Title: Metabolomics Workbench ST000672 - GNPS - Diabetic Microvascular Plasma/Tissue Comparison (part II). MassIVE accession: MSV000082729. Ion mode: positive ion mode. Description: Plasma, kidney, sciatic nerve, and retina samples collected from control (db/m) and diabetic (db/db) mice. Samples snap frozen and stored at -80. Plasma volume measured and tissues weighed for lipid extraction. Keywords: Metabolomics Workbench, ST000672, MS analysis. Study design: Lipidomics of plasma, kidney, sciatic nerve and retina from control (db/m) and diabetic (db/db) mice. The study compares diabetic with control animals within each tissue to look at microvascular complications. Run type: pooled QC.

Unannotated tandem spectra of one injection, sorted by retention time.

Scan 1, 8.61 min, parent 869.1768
strong (>30%): 184.072 809.589 844.674 845.675 866.659 867.663 869.177
medium (5-30%): 504.349 683.589 684.586 685.594 709.609 710.606 807.582 808.560 808.590 833.589 834.616

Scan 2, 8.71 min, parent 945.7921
strong (>30%): 844.675
medium (5-30%): 184.073 845.683 945.785
weak (<5%): 846.686

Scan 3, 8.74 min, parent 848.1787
strong (>30%): 184.074 185.077
medium (5-30%): 186.077 662.615 789.612 844.674 845.683
weak (<5%): 124.999 661.612 663.626

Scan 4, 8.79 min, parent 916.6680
strong (>30%): 916.672
medium (5-30%): 733.606 857.595 858.690
weak (<5%): 184.072 844.678

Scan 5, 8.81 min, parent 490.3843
strong (>30%): 100.113 490.385
medium (5-30%): 83.088 391.286
weak (<5%): 473.337

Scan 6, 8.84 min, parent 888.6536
strong (>30%): 853.724
medium (5-30%): 571.471 573.486 575.502 599.504 689.639 703.659 830.663 871.735
weak (<5%): 184.074 589.478 591.495 597.488 601.519 617.524 835.702

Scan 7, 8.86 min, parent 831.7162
strong (>30%): 690.644
medium (5-30%): 689.642

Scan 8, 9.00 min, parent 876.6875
strong (>30%): 184.073 691.649 841.723 858.692 872.707
medium (5-30%): 185.076 573.486 575.502 585.483 587.504 689.645 690.644 789.607 818.660 821.597 859.697 870.687 871.699

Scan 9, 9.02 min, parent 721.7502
strong (>30%): 606.553 686.618
medium (5-30%): 88.113 184.072 397.280 422.383 423.385 424.383 721.744
weak (<5%): 337.273 338.273 339.289 704.554 704.617

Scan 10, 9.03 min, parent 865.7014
strong (>30%): 550.493 574.491 575.501 576.508 830.727 848.742
medium (5-30%): 547.472 548.477 549.484 573.481 573.503 578.518 591.507 682.648 806.631 812.707 837.673 858.685

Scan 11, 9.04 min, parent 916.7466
strong (>30%): 858.692 916.744
medium (5-30%): 184.073 881.752
weak (<5%): 601.519

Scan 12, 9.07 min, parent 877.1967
strong (>30%): 184.072 858.693 859.694 872.707 873.708 877.192
medium (5-30%): 185.076 186.077 689.629 690.642 691.655 697.612 712.638 821.602 836.615 841.725 874.716
weak (<5%): 698.618

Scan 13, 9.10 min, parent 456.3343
strong (>30%): 321.210 322.211
medium (5-30%): 407.318 408.324 456.332
weak (<5%): 86.099 163.012 181.030 320.192 322.245 339.212

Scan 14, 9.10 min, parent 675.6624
strong (>30%): 640.627
medium (5-30%): 360.352 675.662
weak (<5%): 658.638

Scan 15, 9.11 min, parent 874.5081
strong (>30%): 184.074 185.076
medium (5-30%): 186.078 689.641 871.920
weak (<5%): 125.000

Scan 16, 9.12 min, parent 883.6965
strong (>30%): 872.708
medium (5-30%): 184.074 711.622 835.616 873.710 883.696
weak (<5%): 504.345 689.643

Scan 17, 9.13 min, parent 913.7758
strong (>30%): 913.768
medium (5-30%): 599.490 600.500 602.523 613.482 614.482 615.491 616.499 617.515 854.591 878.719 896.736
weak (<5%): 599.515 601.504 601.523 602.482 853.602 896.767

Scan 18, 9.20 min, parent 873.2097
strong (>30%): 184.073
medium (5-30%): 125.000 869.920
weak (<5%): 86.098 185.076 608.458

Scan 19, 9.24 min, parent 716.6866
strong (>30%): 716.694
medium (5-30%): 59.063 339.295 378.278 575.510 601.520
weak (<5%): 184.074 265.251 339.280 432.317 578.513 606.558 609.267 628.544 642.655 681.480

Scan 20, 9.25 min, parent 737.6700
strong (>30%): 437.361 438.364 576.503 604.533
medium (5-30%): 409.330 410.333 436.347 439.376 440.379 463.375 464.379 466.395 550.489 575.497 603.530 632.563 720.616
weak (<5%): 435.345

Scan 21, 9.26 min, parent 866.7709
strong (>30%): 549.484 575.501 577.515 683.595 807.584 831.741 849.752 866.771
medium (5-30%): 551.500 578.524 579.526 593.509 661.603 681.577
weak (<5%): 146.981 184.072 574.484 603.533

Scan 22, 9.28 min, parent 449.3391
strong (>30%): 59.064 449.337
medium (5-30%): 336.184 413.272
weak (<5%): 419.323

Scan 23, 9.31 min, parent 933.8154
strong (>30%): 875.714 933.806
medium (5-30%): 184.072 846.689 874.713 895.691
weak (<5%): 894.684 896.697

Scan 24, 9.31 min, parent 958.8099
strong (>30%): 958.823
medium (5-30%): 871.696 900.729
weak (<5%): 59.063 88.112 184.073 285.249 504.344 523.474 590.264 718.678 821.471 859.687 872.706 873.700 875.718 898.646 899.720

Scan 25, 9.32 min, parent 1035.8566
strong (>30%): 1017.854 1035.847
medium (5-30%): 575.572 1000.846 1018.850
weak (<5%): 572.534 573.538 574.550 590.561 591.559 602.602 603.592 895.695 948.768 975.653

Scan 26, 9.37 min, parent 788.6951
strong (>30%): 184.073 489.393 491.408 493.423 517.424 573.485 599.501 601.517 771.646
medium (5-30%): 519.439 543.440 545.456 547.470 571.470 575.502 603.531 753.639 786.133

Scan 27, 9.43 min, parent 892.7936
strong (>30%): 575.502 577.519 601.518 603.534 857.759 875.766 892.790
medium (5-30%): 573.486 593.507 619.525 709.610 833.606 839.750
weak (<5%): 504.345 579.526 592.501 605.545 618.520

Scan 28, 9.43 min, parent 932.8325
strong (>30%): 874.716
medium (5-30%): 184.073 845.680 873.704
weak (<5%): 894.683

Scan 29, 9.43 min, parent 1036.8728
strong (>30%): 1018.860 1036.865
medium (5-30%): 574.555 592.566
weak (<5%): 264.269 427.303 602.583 610.574 620.594

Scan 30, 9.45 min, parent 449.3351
strong (>30%): 59.063 449.336
weak (<5%): 203.182 321.220

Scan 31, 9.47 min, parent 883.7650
strong (>30%): 872.707 883.755
medium (5-30%): 184.073 711.628 835.617 866.693 873.711
weak (<5%): 88.114 601.519 689.639 865.759

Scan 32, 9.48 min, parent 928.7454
strong (>30%): 870.690
medium (5-30%): 184.072 629.500 631.530 911.750
weak (<5%): 538.413 599.505 601.515 615.531 648.534 817.521 868.612 911.789

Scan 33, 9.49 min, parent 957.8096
strong (>30%): 957.812
medium (5-30%): 870.688 899.719
weak (<5%): 59.064 184.074 858.681 872.710 873.698 874.715 886.736 896.693 897.636 897.680 898.730

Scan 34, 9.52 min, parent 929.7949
strong (>30%): 842.661 871.663 871.696
medium (5-30%): 59.063 184.073 603.534 616.529 629.511 629.546 630.499 630.533 826.577 847.654 869.594 870.692 872.724 894.628 894.708

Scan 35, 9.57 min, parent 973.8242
strong (>30%): 872.706 886.722
medium (5-30%): 184.073

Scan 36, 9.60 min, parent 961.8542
strong (>30%): 874.713 961.846
medium (5-30%): 184.072 873.705
weak (<5%): 88.114

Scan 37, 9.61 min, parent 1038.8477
strong (>30%): 594.580 612.590 640.621 1020.873
medium (5-30%): 313.273 339.289 427.304 577.516 602.586 620.597 622.609 638.607 1003.873
weak (<5%): 264.267 401.291 409.291 592.567 610.571

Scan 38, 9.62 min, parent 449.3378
strong (>30%): 59.063 449.338
weak (<5%): 159.117 305.242 350.336 389.206

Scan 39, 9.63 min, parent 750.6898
strong (>30%): 339.286 451.412 715.657 750.692
medium (5-30%): 88.113 377.378 387.285 609.512 707.503 733.667 748.162
weak (<5%): 184.070 361.270 365.305 390.274 635.599 652.530 689.643

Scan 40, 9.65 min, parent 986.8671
strong (>30%): 899.724 986.865
medium (5-30%): 88.114 898.731
weak (<5%): 184.073 520.434 730.574 844.679 872.701 872.738 873.706 886.706 887.703 887.736 896.747 926.665 969.604 969.642

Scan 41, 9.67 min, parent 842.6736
strong (>30%): 545.453 547.469 571.469 599.500 825.691
medium (5-30%): 261.220 543.440 573.485 575.499 597.484 601.515 807.681
weak (<5%): 184.073 263.236 311.257 337.272 569.453 840.021

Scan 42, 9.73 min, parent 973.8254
strong (>30%): 872.705 886.720
medium (5-30%): 184.073 973.828

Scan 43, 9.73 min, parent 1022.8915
strong (>30%): 1004.878 1022.885
medium (5-30%): 264.267 578.587 596.592 604.598 622.606 624.625
weak (<5%): 576.568 586.589 606.612

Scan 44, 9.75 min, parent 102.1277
strong (>30%): 60.048 60.085 102.130
medium (5-30%): 58.069 74.100
weak (<5%): 72.082

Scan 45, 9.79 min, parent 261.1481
strong (>30%): 98.977 99.980 140.002 159.033
medium (5-30%): 88.110 140.996 141.041 159.001 159.969 160.000 160.035 201.064
weak (<5%): 141.006 142.041 169.068

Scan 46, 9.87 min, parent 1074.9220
strong (>30%): 1056.909 1074.919
medium (5-30%): 264.268 612.605 630.616
weak (<5%): 427.303 648.626

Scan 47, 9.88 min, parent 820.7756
strong (>30%): 521.451 522.459 523.462 547.467 548.474 549.478 574.490 575.493 803.700
medium (5-30%): 519.441 520.443 546.459 551.493 573.486 576.505 577.509 602.520 603.524

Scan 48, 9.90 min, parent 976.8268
strong (>30%): 875.717 976.813
medium (5-30%): 184.073 874.715 889.722
weak (<5%): 88.114 100.114 102.128 610.429 636.478 835.610 845.679 888.706 888.731 889.749 894.690 901.753 903.716

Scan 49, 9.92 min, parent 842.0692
strong (>30%): 184.073
medium (5-30%): 543.437 571.469 577.524 657.575 768.716 768.751 823.698 823.731 823.821 839.027 839.134
weak (<5%): 547.476 575.483 601.499

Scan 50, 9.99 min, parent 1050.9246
strong (>30%): 1032.906 1050.917
medium (5-30%): 264.267 614.619 624.625 632.628 650.638
weak (<5%): 604.598 606.615 652.653

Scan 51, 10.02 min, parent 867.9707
strong (>30%): 88.113 89.117
medium (5-30%): 116.144 550.494 563.791 564.806 578.521 579.530 580.546 594.514 599.501 608.563 612.885 684.606 780.576 808.584 850.696 864.887

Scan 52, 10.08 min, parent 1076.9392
strong (>30%): 1058.924 1076.935
medium (5-30%): 264.268 614.620 632.630
weak (<5%): 616.636 630.615 650.640

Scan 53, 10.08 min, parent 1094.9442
strong (>30%): 668.652 1094.946
medium (5-30%): 650.642 1059.924 1076.936 1077.942
weak (<5%): 632.629 648.627 666.636 694.669

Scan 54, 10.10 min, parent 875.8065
strong (>30%): 574.488 575.494 576.500 577.507 578.510 601.508 602.515 603.523 604.526 858.747
medium (5-30%): 184.073 573.484 600.499 690.641 840.739
weak (<5%): 579.525 599.498 872.976

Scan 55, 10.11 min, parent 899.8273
strong (>30%): 599.500 600.504 601.515 602.518 882.757
medium (5-30%): 603.532 604.535 864.749
weak (<5%): 263.236 339.289 896.905

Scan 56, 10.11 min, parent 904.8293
strong (>30%): 102.129 904.820
weak (<5%): 74.098 88.113 184.074 602.510 622.480 624.499 901.826 902.035

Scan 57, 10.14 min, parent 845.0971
strong (>30%): 184.072
medium (5-30%): 547.470 573.482 575.502
weak (<5%): 125.002 523.478 549.476 571.453 659.610 660.598 827.708

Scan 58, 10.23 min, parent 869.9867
strong (>30%): 184.074
medium (5-30%): 88.112 89.114 552.502 572.462 587.496 589.502 596.471 599.492 600.513 601.514 712.718 730.715 782.595 796.750 851.754 852.717 855.731

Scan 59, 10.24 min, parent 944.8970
strong (>30%): 88.114 102.129
medium (5-30%): 941.836
weak (<5%): 89.117

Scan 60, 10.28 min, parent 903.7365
strong (>30%): 903.742
medium (5-30%): 602.520 603.523 604.527 605.537
weak (<5%): 184.073 601.512 606.541 621.482 623.498 886.774 900.868

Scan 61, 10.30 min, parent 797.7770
strong (>30%): 523.470 524.474 552.505
medium (5-30%): 551.501
weak (<5%): 496.444 724.695

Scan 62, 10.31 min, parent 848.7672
strong (>30%): 549.482 551.498 575.497 577.511 603.528 848.761
medium (5-30%): 239.236 263.236 265.251 313.273 547.468 577.070 831.737 846.056
weak (<5%): 237.220 573.669 576.505 576.886

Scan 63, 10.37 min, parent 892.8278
strong (>30%): 892.822
medium (5-30%): 88.114 879.735
weak (<5%): 184.074 575.481 575.523 576.496 577.503 597.480 601.529 601.555 605.500 619.516 827.655 833.581 857.697 879.766 889.917

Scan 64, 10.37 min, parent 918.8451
strong (>30%): 88.114 613.888 918.840
medium (5-30%): 612.873 614.892
weak (<5%): 858.748

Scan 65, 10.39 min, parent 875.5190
strong (>30%): 575.500 576.504 577.515 578.518 601.516 602.519 858.759
medium (5-30%): 263.237 573.485 574.489 603.532 604.534 840.749 857.755 872.987
weak (<5%): 265.253 313.273 339.289

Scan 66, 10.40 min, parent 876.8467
strong (>30%): 575.500 576.504 577.509 578.518 579.522 601.516 602.519 603.523 859.762
medium (5-30%): 574.489 604.536 605.539 841.751 873.990
weak (<5%): 263.236 264.240 265.251 313.273

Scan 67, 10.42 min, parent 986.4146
strong (>30%): 102.129 986.412
medium (5-30%): 88.114 103.133
weak (<5%): 60.083

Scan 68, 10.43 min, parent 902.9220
strong (>30%): 601.513 602.518 603.525 604.534 605.537 885.776
medium (5-30%): 599.501 600.504 629.540 867.768 899.921
weak (<5%): 263.237 264.240 265.251 339.288 340.292 606.551 607.554

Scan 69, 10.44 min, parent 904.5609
strong (>30%): 603.525 604.532 605.536
medium (5-30%): 601.508 602.517 606.541 607.544 886.782 887.782
weak (<5%): 600.505 869.771

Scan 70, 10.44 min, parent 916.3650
strong (>30%): 611.878 612.884 613.889
medium (5-30%): 610.870 614.889 616.536 618.549
weak (<5%): 601.515 602.517 615.536 617.549 619.555 898.794

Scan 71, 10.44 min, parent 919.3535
strong (>30%): 614.892 919.352
medium (5-30%): 613.889
weak (<5%): 612.882 615.898

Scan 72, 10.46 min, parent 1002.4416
strong (>30%): 901.740 1002.435
medium (5-30%): 102.128 184.071 560.519 577.511 601.511 655.554 900.720 900.750 942.787 985.807
weak (<5%): 116.146 551.505 603.534 629.544 653.537 915.777

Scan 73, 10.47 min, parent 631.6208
strong (>30%): 264.272 265.276 613.593
medium (5-30%): 88.115 111.118 293.293 613.647

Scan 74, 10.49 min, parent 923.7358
strong (>30%): 923.740
medium (5-30%): 88.113 89.117
weak (<5%): 116.145 577.515 578.520 740.662 864.653 920.934
